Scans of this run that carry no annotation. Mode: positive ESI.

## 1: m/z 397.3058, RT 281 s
81.0707	16
84.0814	10
86.0603	5
87.0922	37
88.0762	17
95.0863	8
107.0861	6
121.1016	11
126.0909	8
145.1008	6
151.0751	8
163.0754	12
173.0962	5
205.0849	5
247.2070	5
257.1924	6
275.2014	11
280.7163	5
285.0240	5
332.2594	36
361.2848	55
362.2690	9
379.2955	100
379.3388	9
397.3036	52

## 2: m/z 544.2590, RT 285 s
91.8843	2
95.0863	1
177.0529	1
213.7925	1
224.0497	1
364.1488	4
366.1647	3
368.1434	2
380.1439	1
382.1594	3
384.1738	8
386.1488	1
386.1925	8
396.1774	3
400.1699	2
408.1848	2
410.1548	1
412.1704	5
414.1852	4
416.1630	2
426.1926	7
428.1638	3
430.1820	5
442.1792	4
444.1970	37
458.1757	4
460.1916	13
462.2065	100
468.0215	2
476.1869	2
480.2245	2
521.2421	3
535.6451	1

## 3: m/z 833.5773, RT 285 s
86.0973	1
99.0447	2
119.0862	2
131.0859	2
145.1017	2
147.1174	3
157.1014	2
159.1167	2
171.1175	1
197.1328	2
199.1482	1
211.1484	2
225.1649	1
227.1436	2
235.1483	1
241.1575	1
245.1537	5
247.1703	1
253.1590	1
253.1953	1
259.1699	2
271.1700	5
285.1858	1
299.2029	4
311.1996	2
317.2268	3
335.2366	8
353.2477	100
355.2629	2
371.2582	85
373.2745	4
389.2690	15
407.2808	2
425.2927	2
444.1922	1
709.1315	1

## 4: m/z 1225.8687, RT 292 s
81.0705	3
95.0858	1
105.0703	2
107.0857	1
109.1018	2
121.1013	1
133.1013	2
135.1170	3
145.1014	2
147.1172	3
149.1327	2
159.1170	9
161.1320	6
173.1327	3
175.1481	2
181.1227	2
185.1325	3
193.1224	2
199.1486	3
201.1635	1
207.1379	3
213.1635	3
227.1795	1
241.1945	2
245.1529	2
247.1696	2
255.2108	2
259.1689	1
273.1855	2
309.2572	1
319.2420	4
337.2527	12
343.2616	2
355.2632	100
373.2738	72
391.2827	4

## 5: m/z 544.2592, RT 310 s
328.1125	2
334.1382	2
350.1340	1
352.1479	1
362.1697	2
366.1647	1
368.1810	1
370.1616	2
378.1637	3
380.1809	1
382.1599	5
383.1671	2
388.1502	2
390.1653	8
391.1354	1
393.1512	3
394.1564	2
396.1764	4
398.1937	1
404.1445	2
406.1593	7
408.1747	33
411.1612	4
414.1854	2
422.1540	5
424.1695	10
426.1854	100
440.1652	9
442.1794	2
444.1961	34
458.1754	2
462.2067	33
476.1850	4
480.2165	4
485.2226	1
521.2441	2

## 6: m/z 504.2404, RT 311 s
121.1016	5
147.1167	7
178.1548	4
335.2384	7
353.2481	26
371.2578	47
389.1557	6
405.1487	6
407.1700	24
409.1830	98
424.3065	11
427.1939	70
445.2043	35
463.2138	100
481.2278	15
486.3486	5

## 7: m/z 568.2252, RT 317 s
96.0539	3
108.1392	2
316.0765	3
393.2113	20
409.2032	3
411.2210	43
429.2307	31
447.2410	25
491.1775	6
509.1866	10
527.1985	100
527.3213	4
545.2076	22
568.2278	5

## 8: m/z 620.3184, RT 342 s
230.0425	100
277.9065	2
413.2660	25
620.3195	84

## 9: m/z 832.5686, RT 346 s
81.0705	1
85.1018	1
95.0860	2
109.1015	1
155.0103	4
198.0529	1
216.0629	1
268.2635	6
299.2580	100
379.2244	6
422.2666	27
440.2771	36

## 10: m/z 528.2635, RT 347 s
350.1699	3
352.1485	1
352.1847	4
356.1417	1
362.1695	1
364.1855	1
368.1796	2
370.1581	1
378.1638	1
380.1791	3
384.1761	4
392.1803	2
394.1600	2
395.1664	3
396.1727	2
398.1912	2
403.1915	1
404.1421	2
406.1599	5
408.1750	13
410.1914	29
413.1782	2
424.1690	3
426.1856	12
428.2014	50
436.2261	2
440.1658	3
442.1803	1
444.1947	1
446.2117	100
451.2223	1
464.2231	6
469.2259	1
482.2330	10
487.2373	3
505.2477	2

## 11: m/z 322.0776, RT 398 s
97.1016	1
208.9436	1
213.2649	1
225.0441	1
231.2683	1
266.9994	4
281.0506	14
283.0305	14
299.0618	100

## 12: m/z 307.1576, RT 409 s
95.0863	3
103.0797	3
197.0114	10
198.9913	5
210.9917	4
213.0068	18
213.7694	3
214.9864	33
225.0428	8
229.0015	100
229.0244	5
230.9809	13
232.9962	12
238.0024	3
239.0584	11
241.0372	12
243.0684	5
247.0122	16
248.9923	7
255.0531	21
257.0327	25
267.0895	5
275.0435	6
283.0843	8
307.1570	41

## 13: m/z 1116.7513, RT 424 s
139.1039	1
238.0651	4
256.0749	3
267.0681	3
277.0906	2
278.0954	2
278.2591	1
332.1438	2
333.1521	5
334.1586	35
335.1667	100
337.2746	10
353.1785	2
375.1828	2
376.1922	5
378.1857	9
408.1953	11
524.9210	1
597.5065	2
861.0013	1

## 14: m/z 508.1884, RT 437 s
75.9491	2
91.0582	7
137.0597	4
149.0446	15
167.0555	24
180.1701	3
223.0637	91
225.0432	29
227.0229	6
268.9788	3
281.0511	16
283.0314	5
285.0102	11
297.0818	40
299.0618	100
355.0709	35
359.0273	6
371.1004	14
429.0889	10

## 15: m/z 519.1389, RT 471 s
91.0580	18
112.1405	1
114.0735	2
114.9025	1
149.0450	28
167.0556	32
191.9028	1
221.0844	4
223.0641	4
225.0429	6
237.0064	1
239.0955	8
281.0511	17
283.0303	12
283.8882	2
299.0617	100
324.9873	2
344.9757	17
359.0288	9
399.0092	1
415.0373	13

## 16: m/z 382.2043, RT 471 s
132.9958	29
144.9958	14
147.0113	10
155.0167	13
159.0119	20
167.0160	9
169.0315	18
172.9905	61
173.0270	15
176.9853	54
183.0480	31
186.0144	9
187.0059	100
187.0424	9
191.0012	94
197.0634	24
201.0214	46
205.0162	59
211.0794	16
214.0169	8
215.0378	27
219.0318	14
225.0953	11
227.0377	12
228.0321	9
229.0528	13
235.0809	8
237.0959	8
239.1110	9
241.0552	8
243.0683	17
337.1490	14
339.1628	39
341.1774	100
359.1894	21
382.2067	13

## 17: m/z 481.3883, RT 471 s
81.0629	4
106.8667	4
165.2150	5
436.5267	5
440.3251	40
481.3900	100

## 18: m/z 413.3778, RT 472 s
81.0704	16
83.0862	9
95.0861	26
97.1017	11
105.0704	10
107.0859	15
109.1015	23
117.0712	5
119.0853	7
121.1015	8
123.1171	9
131.0857	8
133.1013	13
135.1167	15
137.1328	7
145.1011	13
147.1168	18
149.1330	6
151.0760	15
159.1167	45
161.1326	18
173.1329	21
175.1479	7
185.1327	8
187.1475	12
191.1049	8
201.1639	12
213.1636	14
215.1786	8
227.1800	7
241.1936	7
255.2108	14
369.3915	7
370.2859	6
395.3674	100
413.3812	75

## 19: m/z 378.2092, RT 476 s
81.9416	3
320.3046	4
330.1882	4
333.1504	4
335.1673	35
337.1823	100
338.3844	4
353.1798	4
355.1930	33
378.2087	18

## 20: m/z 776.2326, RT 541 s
91.0580	53
91.8900	4
114.0739	8
149.0447	17
167.0556	21
223.0636	25
225.0429	20
227.0246	6
268.9794	14
281.0526	15
283.0313	6
285.0099	58
297.0822	8
299.0620	74
303.0210	7
341.0224	6
342.9966	7
355.0702	100
359.0283	53
359.1997	4
371.1019	28
373.0811	11
429.0885	21
445.1183	6
509.4239	4
616.8135	4

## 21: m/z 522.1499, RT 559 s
91.0579	7
149.0449	16
167.0556	20
221.0842	4
239.0951	7
281.0509	16
283.0307	6
299.0617	100
322.0788	1
341.0179	1
344.9761	10
359.0286	5
415.0367	10
503.1065	4

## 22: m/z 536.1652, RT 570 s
91.0579	10
114.0735	1
149.0450	21
167.0555	24
221.0844	4
223.0637	5
225.0430	5
227.0223	1
239.0949	8
281.0511	18
283.0305	7
297.0829	1
299.0618	100
322.0782	1
341.0183	1
344.9766	15
359.0285	8
415.0370	13
503.1080	5

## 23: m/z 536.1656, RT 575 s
91.0580	11
149.0450	19
167.0556	25
221.0847	4
223.0638	4
225.0429	5
227.0227	1
239.0950	8
281.0511	16
283.0305	7
299.0618	100
341.0189	1
344.9766	15
359.0285	9
415.0370	11
503.1072	4

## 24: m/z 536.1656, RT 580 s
91.0580	10
130.9359	1
149.0450	20
167.0555	22
190.0717	1
221.0846	4
223.0641	5
225.0430	3
239.0951	9
242.2287	1
281.0507	17
281.0792	1
283.0299	5
299.0618	100
337.7241	1
341.0192	2
344.9767	12
359.0284	9
415.0366	12
503.1053	5

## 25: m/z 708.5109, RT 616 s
218.7682	3
327.0775	4
383.1406	20
439.2035	44
495.2662	100
551.3282	57
607.3910	62
640.5051	3
663.4540	53
663.5565	6

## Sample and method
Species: Mus musculus
Mass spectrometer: Q Exactive
Preparation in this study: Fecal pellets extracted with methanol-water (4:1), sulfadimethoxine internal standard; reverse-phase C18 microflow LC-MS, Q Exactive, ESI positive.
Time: day 0
Material: feces
Method: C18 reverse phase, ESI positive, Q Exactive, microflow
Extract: methanol-water (4:1)
Health: healthy
Treatment: normal diet (control)
Diet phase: returned to normal diet
Title: 09182020 Mouse diet study microflow
Repository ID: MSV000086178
